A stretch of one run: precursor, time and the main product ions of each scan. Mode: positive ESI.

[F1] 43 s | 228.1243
84.9611 10
90.9035 4
97.9596 3
98.0955 6
105.0325 39
111.0441 6
127.1123 12
141.9406 5
142.1793 4
149.0601 100
150.9833 5
163.9648 4
165.1113 4
169.0881 6
177.0580 5
179.0563 8
181.9734 8
185.0314 6
187.0001 5
201.0098 6
201.0991 5
219.0975 10

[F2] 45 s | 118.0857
90.9450 8
99.0439 10
103.9464 7
104.0006 12
118.0868 100

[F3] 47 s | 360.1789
84.0803 5
95.0472 5
97.0589 6
105.0333 92
106.0253 4
108.0450 6
120.0819 7
158.0369 6
163.0748 100
164.0780 22
176.9145 6
179.0522 5
203.0058 5
211.9857 5
224.0533 7
225.0113 6
226.9654 4
244.0343 8
247.0027 4
257.1351 4
260.0151 7
283.0945 5
306.0933 9
313.2103 13
316.1180 3
316.1852 4
340.9003 6

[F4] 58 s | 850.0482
182.9751 5
215.9712 6
228.9076 6
236.9568 4
238.9519 7
244.9334 5
255.1710 3
256.9707 4
299.9246 3
299.9589 3
303.9447 4
319.9410 5
341.9020 4
388.1404 4
404.0013 3
420.9432 4
420.9800 4
458.8780 4
563.9704 6
635.9517 4
655.9772 4
675.9968 5
748.9305 3
808.0053 100
808.9802 11
809.0231 9
809.9944 5
850.0370 10

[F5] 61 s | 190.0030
77.0355 7
81.0664 11
84.9602 100
86.1003 11
114.9644 6
118.9416 8
123.0725 9
125.9857 14
134.9439 5
134.9944 9
135.1089 7
143.0064 8
145.0166 9
157.0910 15
162.0610 10
162.9687 10
163.0285 18
165.0125 5
177.0074 4
181.0387 19
183.9742 7

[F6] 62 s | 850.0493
149.9460 6
185.9482 9
212.9164 4
227.9277 13
228.9115 5
233.0752 3
236.9659 5
238.9589 3
243.9372 5
245.9361 11
246.9204 7
275.9297 4
299.9258 5
317.9377 5
319.9282 5
345.1162 5
349.9541 3
431.9434 5
472.9462 5
538.5112 5
637.4526 5
639.6031 3
675.9770 9
807.5433 5
807.9987 100
808.9995 18
809.1592 4
810.0065 5

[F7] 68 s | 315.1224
77.0352 3
105.0330 60
106.0365 9
149.0606 100
150.0627 12

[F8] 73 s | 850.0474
164.9593 4
204.0898 4
207.9190 4
210.9201 14
225.9436 4
227.9335 10
228.9070 8
229.9150 5
236.9612 4
243.9392 5
245.9342 11
246.9226 8
249.9071 5
268.9781 4
320.2432 4
340.9244 7
358.0474 4
359.9386 6
431.9353 6
482.0116 4
563.9680 7
583.9698 4
627.2903 6
663.3475 4
675.9766 9
693.9959 4
808.0005 100
809.0126 7

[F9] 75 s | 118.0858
99.0465 10
118.0863 100

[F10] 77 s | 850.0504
111.9746 4
131.8298 5
134.9903 5
180.9719 5
201.2326 6
212.9108 7
215.0165 6
227.9262 11
241.9459 4
245.9429 5
248.9142 11
297.9054 4
299.9280 8
413.9594 4
500.9971 4
520.2851 5
523.9505 5
543.9600 8
611.8522 5
634.9273 4
667.3676 6
675.9843 20
695.9856 6
720.7168 4
808.0053 100
808.9988 20
810.0321 4
850.0475 5

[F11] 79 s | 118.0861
76.0435 7
118.0870 100

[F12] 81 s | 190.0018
84.9597 100
86.0983 19
100.9926 21
102.9704 13
107.0817 16
110.9753 11
112.0286 12
116.9635 11
120.9653 11
121.9691 7
124.1083 12
125.9823 12
131.0039 9
131.0530 8
132.1003 11
136.0090 17
136.9506 13
143.1051 15
144.9636 14
145.0206 13
148.9816 13
155.1035 13
158.9937 15
163.0270 31
167.9626 13
168.9532 8
181.0393 28
182.0451 11

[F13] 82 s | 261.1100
83.0590 13
86.0948 15
101.0640 17
102.9475 12
109.0915 6
110.0313 11
115.0343 9
116.9497 18
139.1109 13
142.0744 10
150.0933 13
158.1164 8
170.0792 8
176.9800 6
187.0267 6
193.0079 20
196.9321 8
201.0278 10
209.0036 13
223.0491 10
224.1287 10
231.9873 12
232.1154 11
242.1387 15
242.1692 13
243.1393 11
244.2090 8
261.1114 100

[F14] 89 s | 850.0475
153.0017 4
165.9455 6
193.9980 4
207.9205 4
212.9191 4
223.9379 4
233.9880 4
244.0024 5
245.9351 12
246.9207 7
248.9089 5
261.9619 7
299.7888 4
318.0276 4
324.9366 5
326.0975 6
379.3645 4
473.8742 5
494.5283 5
543.9662 7
656.9869 4
686.8865 5
693.9931 5
807.8519 5
807.9316 10
808.0010 100
809.0046 23
850.0349 27

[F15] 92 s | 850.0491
105.0343 5
146.9694 4
151.9858 5
166.0243 5
186.9647 6
188.9567 5
202.0483 7
215.9741 4
228.9070 13
243.9451 6
245.9359 12
250.9041 5
264.9241 4
269.9344 5
299.9313 5
339.9410 5
368.9899 5
375.8657 5
431.9397 4
451.9578 18
473.0611 4
490.7634 7
543.9620 6
563.9639 9
675.9774 8
808.0009 100
809.0084 13
850.0557 21

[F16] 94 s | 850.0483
132.9956 6
173.9934 6
212.9128 7
226.9021 5
232.9174 10
236.9609 9
243.9404 6
248.9203 9
285.0206 5
299.9288 11
328.9678 5
348.9753 6
358.9057 6
409.0652 6
474.0701 11
480.0154 6
511.4432 6
563.9694 12
608.9919 7
630.9481 8
675.9946 12
676.9601 6
689.7947 7
693.9774 8
718.9822 6
808.0040 100
809.0028 14
850.0385 11

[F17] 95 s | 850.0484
154.9422 6
164.9578 6
165.9413 11
212.9220 9
216.9611 8
225.9283 9
228.9098 7
234.8929 6
234.9622 10
236.9452 6
245.9317 6
246.9219 15
248.9185 10
254.9712 6
299.9326 5
320.9871 8
348.9830 6
352.9000 6
392.7305 6
460.1237 6
636.8745 5
655.9776 8
675.9733 22
692.9188 5
693.9858 8
807.9976 100
809.0103 31
850.0582 20

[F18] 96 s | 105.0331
77.0396 18
78.0421 11
81.0157 15
105.0332 100

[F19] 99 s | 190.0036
81.0711 10
84.9593 100
88.0471 11
88.9546 14
102.9727 11
105.0274 9
108.9129 10
116.9438 11
118.9459 6
120.9603 10
125.9846 18
126.9496 9
127.0399 9
129.0671 10
131.0828 9
134.0452 9
137.9134 8
144.0017 7
160.9757 10
161.0075 8
162.9693 7
170.9949 6
171.0171 6
174.9923 9

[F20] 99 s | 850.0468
105.0376 6
161.0333 3
164.9599 3
175.0375 4
175.9916 4
178.9821 4
227.9267 10
228.9056 3
229.9158 5
246.9171 5
247.9252 3
254.9759 5
267.0153 3
282.9376 4
299.9299 6
321.9195 4
340.9362 4
386.8271 3
391.2513 4
397.0339 3
449.9718 4
471.0019 3
568.9023 3
675.9841 17
677.9698 4
808.0023 100
809.0101 20
850.0537 18

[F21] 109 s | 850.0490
118.9727 6
183.9546 12
212.9221 6
217.9628 7
225.9281 7
245.9348 9
247.9319 5
248.9151 5
250.9129 6
290.9304 7
323.6866 6
340.9344 6
411.9389 5
420.9951 6
452.9437 13
457.9977 7
494.9909 5
497.9975 6
507.8855 8
522.9345 5
541.9647 6
565.0090 6
571.0284 6
655.9779 8
675.9745 13
808.0014 100
809.0168 18
850.0457 9

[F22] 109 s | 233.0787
84.9601 60
86.9913 6
102.9712 14
105.0304 8
106.0369 6
112.0109 8
120.9830 7
125.9901 18
131.0709 9
132.9597 8
143.9988 8
144.9580 15
145.0124 6
145.9535 6
145.9679 7
146.9959 10
162.0078 10
163.0273 18
170.9824 6
179.9910 6
181.0406 18
186.9896 5
191.1476 6
193.0008 19
198.9946 5
211.0096 5
214.1144 7
233.0766 100

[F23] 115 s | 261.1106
100.9699 64
110.9791 69
123.0368 87
139.1090 69
159.9675 71
161.9913 67
162.9640 73
178.9987 67
184.1194 58
185.9949 62
198.9576 60
205.0038 36
208.1424 64
212.9455 100
214.1025 47
225.0262 51
244.8717 49

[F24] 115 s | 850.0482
187.9469 6
212.9126 13
224.9200 7
232.9262 7
236.9558 8
243.9384 9
245.9371 19
246.9213 11
257.0525 6
266.9267 6
299.9209 8
320.9145 12
333.0462 5
359.9480 7
360.9284 6
362.9400 5
376.0237 6
431.9521 9
523.9437 5
543.9651 12
563.9586 8
583.9611 5
655.9591 9
675.9756 6
807.9266 7
807.9997 100
809.0195 13
850.0546 6

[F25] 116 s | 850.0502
172.0039 5
202.9723 4
212.9144 8
216.9493 6
225.9275 10
226.9182 8
227.9280 6
229.9253 5
243.9420 7
245.9374 6
250.9108 5
276.9843 6
299.9187 7
316.7603 4
319.9386 5
333.3964 8
339.9731 5
358.9922 6
431.9581 6
441.9871 5
471.9503 5
543.9619 9
626.8323 5
675.9791 6
739.9689 4
808.0033 100
809.0014 20
809.0520 8

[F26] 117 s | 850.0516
128.9566 5
129.9386 5
182.9671 13
212.9125 14
225.9346 5
227.9274 17
233.0751 9
243.9421 7
245.9356 16
246.9250 7
248.9145 8
275.9905 6
292.9183 5
295.9336 7
299.8983 5
299.9247 6
311.3508 6
446.8234 5
523.9487 5
582.7936 5
583.9905 5
636.8048 5
660.9341 6
675.9758 7
679.0338 6
711.7860 5
808.0037 100
808.9910 13

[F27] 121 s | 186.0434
84.9588 100
85.9672 10
86.9037 14
95.9781 8
97.9704 22
97.9889 9
102.9685 24
113.9664 11
115.9762 6
118.9849 7
119.9745 9
120.9849 13
123.0787 6
125.0637 13
127.9626 12
132.9661 7
135.0791 8
135.9491 9
141.9615 8
143.9539 9
145.0196 20
145.1304 6
145.9528 10
146.9596 8
161.9749 14
163.0317 10
172.9908 10
181.0410 8

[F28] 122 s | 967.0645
228.9073 6
245.9318 7
247.9365 16
248.9216 8
260.9950 8
272.9646 9
289.9554 11
299.9493 9
319.9372 9
321.8871 9
376.7712 8
384.4138 11
414.9107 7
418.4879 7
433.0659 9
451.9503 8
543.9664 7
587.9249 9
647.0487 6
649.9763 7
665.0125 8
677.9733 7
678.9794 6
685.8873 14
786.2938 8
790.0004 9
922.0065 100
923.0187 18

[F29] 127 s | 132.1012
84.9604 35
86.0955 100
86.9506 4
87.1010 8
90.0532 8
105.0691 10
114.0889 8
115.0178 5
116.0120 5
132.1019 15

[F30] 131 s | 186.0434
84.9586 100
101.9633 13
102.9698 25
113.9640 12
115.9664 22
118.9403 11
119.9767 9
121.0986 4
125.0603 14
125.9849 15
128.9460 10
135.9758 16
138.0545 9
144.0001 19
167.1100 9
175.0081 10

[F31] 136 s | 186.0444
79.0573 5
84.9589 100
85.0673 6
99.9745 6
100.9894 12
102.9685 6
114.9505 8
120.9784 7
125.0605 14
125.9877 7
127.9741 5
132.9642 7
142.0799 5
143.9562 5
145.0137 8
151.0070 5
161.9752 6
163.9387 7
181.0417 13
183.1139 6

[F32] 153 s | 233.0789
84.0808 14
84.9600 12
86.0970 9
87.0911 8
95.0504 12
98.9847 7
99.0423 6
105.0347 15
107.0336 8
107.0849 7
118.9648 9
124.9676 6
125.0581 9
125.9859 7
129.1004 7
131.0465 7
133.0332 6
137.0050 6
142.9523 6
149.0571 6
152.9871 8
161.9595 8
163.0310 5
186.0674 8
215.0164 6
218.8665 6
229.1315 6
233.0785 100

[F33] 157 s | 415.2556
98.0575 3
116.0702 4
171.1495 17
197.1310 4
199.1076 3
199.1491 3
211.1395 3
217.1174 100
218.1242 11
314.1698 8
413.1487 7

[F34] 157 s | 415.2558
86.0953 4
112.0827 4
116.0014 3
116.0688 8
120.0796 3
169.1346 14
172.1535 4
175.1201 4
183.0943 5
189.1114 3
195.0651 3
197.1299 8
199.1427 5
203.1027 11
213.1273 3
217.0457 4
217.1189 100
218.0988 3
229.1566 9
255.0164 4
282.1463 4
314.1786 7
316.1853 6
320.6952 10
335.0761 5
353.1331 4
413.2442 3
415.2603 3

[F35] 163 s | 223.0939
83.0852 4
97.0304 3
98.9759 3
110.9740 4
118.1046 3
120.0799 6
125.0639 4
130.0669 3
134.0956 3
139.0115 3
144.9601 3
159.1229 3
159.9735 7
162.0623 3
163.1239 4
169.0420 4
170.9997 3
171.0441 4
175.7910 3
184.0693 2
195.0685 4
200.0437 4
202.0293 4
207.0993 4
210.0544 3
211.0497 6
213.0466 3
223.0944 100

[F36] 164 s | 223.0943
79.0558 5
93.0683 6
95.0513 6
97.9622 5
107.0858 5
113.0353 5
114.0538 5
115.0513 5
123.0086 5
126.0673 6
128.9832 5
134.0947 6
136.1144 8
137.0753 5
138.0138 7
150.0930 5
155.1070 5
159.0801 5
161.0142 5
163.1124 5
165.0885 5
167.0621 5
178.1214 7
183.0662 7
196.0214 5
211.0498 5
211.0669 6
223.0961 100

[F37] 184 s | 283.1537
83.0526 19
97.0651 14
99.0451 22
105.0334 14
109.0645 22
109.0994 12
113.9634 14
121.0652 12
123.1218 16
125.0603 12
128.1022 12
153.0663 12
155.1083 15
161.0577 12
163.1113 18
165.0919 25
181.0891 14
183.0973 23
189.0934 11
221.1568 14
225.1150 18
231.1442 11
245.0038 11
246.1534 12
253.0913 18
265.1385 15
265.1782 11
283.1517 100

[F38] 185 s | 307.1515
81.0336 12
85.0292 10
106.0634 9
107.0835 12
112.0873 12
120.0816 10
122.0594 12
125.0947 7
127.0074 7
132.0511 9
133.1015 8
137.1008 13
143.1011 12
146.0822 10
160.1155 9
205.1200 10
208.0753 8
210.9380 9
211.0658 10
228.1274 8
263.0695 7
264.1203 8
281.1033 7
283.0639 8
292.2087 8
296.2062 8
305.1292 11
307.1542 100

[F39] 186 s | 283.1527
95.0464 9
97.0684 11
97.0997 10
102.9281 11
117.0232 10
121.0998 15
122.0981 9
127.0774 10
130.0772 12
133.0198 12
134.0695 10
145.1029 16
152.0740 9
152.1187 9
165.0545 21
179.0097 14
179.0750 9
183.1060 10
209.0579 11
210.0455 9
213.0907 9
219.1889 9
220.1741 9
231.1022 9
245.1102 10
258.0688 9
263.0828 9
283.1514 100

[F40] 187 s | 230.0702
77.0379 12
95.0490 3
100.9904 4
105.0331 100
106.0364 19
117.0017 5
145.0165 10
149.0599 32
150.0637 38
151.0648 5
160.9909 29
163.0286 12
165.9932 4
179.0019 32
180.0078 4
181.0366 3
197.0135 36
207.0537 15
215.0220 29
225.0658 8
230.0703 29

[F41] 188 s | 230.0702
77.0384 8
100.9918 5
105.0333 100
106.0368 20
107.0853 4
117.0006 6
145.0192 4
149.0604 32
150.0631 28
160.9926 14
163.0276 15
179.0015 22
181.0386 6
197.0129 21
198.0161 3
207.0546 15
215.0230 25
225.0630 11
230.0695 30

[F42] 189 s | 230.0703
77.0379 12
93.0692 3
95.0488 4
100.9905 10
105.0328 100
106.0369 14
107.0852 3
111.0785 3
117.0000 4
118.9974 4
145.0188 11
149.0590 25
150.0623 27
160.9914 18
163.0295 8
179.0009 14
181.0384 6
184.0555 3
193.1543 3
197.0115 27
207.0553 11
211.1686 6
215.0219 16
225.0641 9
230.0701 31

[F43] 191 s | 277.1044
79.0534 5
95.0831 5
101.0607 4
105.0335 14
118.0654 4
121.0656 7
123.0219 5
139.1128 4
145.1040 4
149.0625 5
157.0922 4
160.0407 5
160.9917 5
177.1316 6
181.0614 6
191.0800 5
196.0560 5
197.0495 6
199.0781 4
199.0933 5
205.0858 5
205.1612 5
222.1657 5
236.1370 5
246.0833 4
264.1183 6
269.1404 4
277.1049 100

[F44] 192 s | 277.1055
81.0605 8
83.0491 7
84.9564 7
95.0427 7
105.0367 10
109.0989 7
111.0409 7
132.0550 11
133.0642 10
145.1019 8
149.0588 8
151.0502 8
158.0790 9
160.9905 9
161.0978 8
163.1083 8
166.0744 8
181.1200 8
205.0720 7
211.0767 8
221.1115 7
222.0084 8
229.1707 10
244.0942 7
259.0914 7
260.2038 10
275.1305 12
277.1038 100

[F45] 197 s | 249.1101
80.0505 4
83.0836 4
95.0499 3
97.0616 4
111.1162 5
123.0754 3
124.0855 3
125.0318 6
135.1145 6
141.1299 4
145.1004 3
147.1166 3
149.0902 7
150.0589 5
157.0707 3
159.0677 4
159.1154 4
160.1232 4
169.0213 4
174.1305 3
200.0758 3
210.0736 4
217.1316 4
219.1040 5
222.1515 4
231.1424 5
236.1289 6
249.1111 100

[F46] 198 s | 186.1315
77.0055 11
85.0269 37
91.0554 9
93.0361 18
97.9906 20
105.0337 11
118.0034 10
121.0656 21
121.0946 10
125.9880 12
127.0957 28
141.9591 9
145.0168 11
145.0589 11
145.1059 49
146.0439 10
150.1206 10
161.0039 11
162.0034 12
163.1158 100
165.1186 9
165.9974 12
167.1081 15
168.0822 13
176.0553 15
179.0204 10
181.1274 30
186.1290 17

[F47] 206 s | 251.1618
84.0525 10
98.1029 8
99.0467 10
107.0886 11
108.0783 9
122.0635 9
123.0656 8
125.0395 12
144.0438 11
145.0186 10
148.0392 10
150.0298 10
151.1098 15
161.0768 9
161.1366 9
171.0353 11
173.0505 11
176.0756 9
179.0045 10
179.1284 10
180.0653 8
193.0987 10
207.1261 11
208.0513 9
212.0219 10
221.0886 8
231.0470 9
251.1617 100

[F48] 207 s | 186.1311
75.0248 5
76.0241 6
79.0210 6
84.9591 11
85.0475 5
89.0412 12
97.0249 7
100.0650 6
121.0989 8
122.9976 5
124.1204 7
127.0955 18
140.0676 6
141.0967 7
144.0011 8
145.1069 24
146.0647 6
146.9962 8
151.0416 6
160.0500 8
163.0930 6
163.1161 100
164.1192 16
168.0840 7
181.1321 10
181.9564 6
184.0385 6
186.1308 13

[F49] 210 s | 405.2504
83.0869 8
93.0692 12
97.0995 15
107.0860 45
125.0951 29
143.1063 15
145.0994 8
153.0907 15
165.0705 13
171.1030 27
172.1075 9
189.1117 50
217.1432 99
218.1454 11
227.1267 29
245.1395 100
246.1419 9
295.2076 9
305.2285 19
323.2359 14
324.2356 8
351.2303 30
352.2377 20
369.2336 60
370.2433 9
387.2419 79
388.2411 12
403.2128 8

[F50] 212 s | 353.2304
79.0539 14
81.0682 13
85.0281 6
105.0734 7
107.0868 10
119.0847 14
125.0933 6
143.0007 6
145.1032 12
149.1348 6
150.0388 6
159.1202 17
160.9936 11
169.0998 6
173.0480 6
180.0384 8
181.1254 6
188.1531 6
193.1153 7
207.0234 6
209.0912 6
219.1382 9
309.2281 7
315.2382 7
351.1381 6
351.2141 14
351.3868 7
353.2310 100

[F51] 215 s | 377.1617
105.0333 8
160.9907 11
179.0020 11
197.0127 14
197.0831 10
206.0881 7
215.0225 8
258.1018 100
259.1002 3
295.0814 5

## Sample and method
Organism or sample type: Homo sapiens
MS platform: maXis
Material: stool
Extract: 90% EtOH
Clinical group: vaginal birth
Treatment: antibiotic use within <1 month
Dataset: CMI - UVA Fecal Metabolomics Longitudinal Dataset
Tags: CMI, GNPS, Fecal, Metabolomics
MassIVE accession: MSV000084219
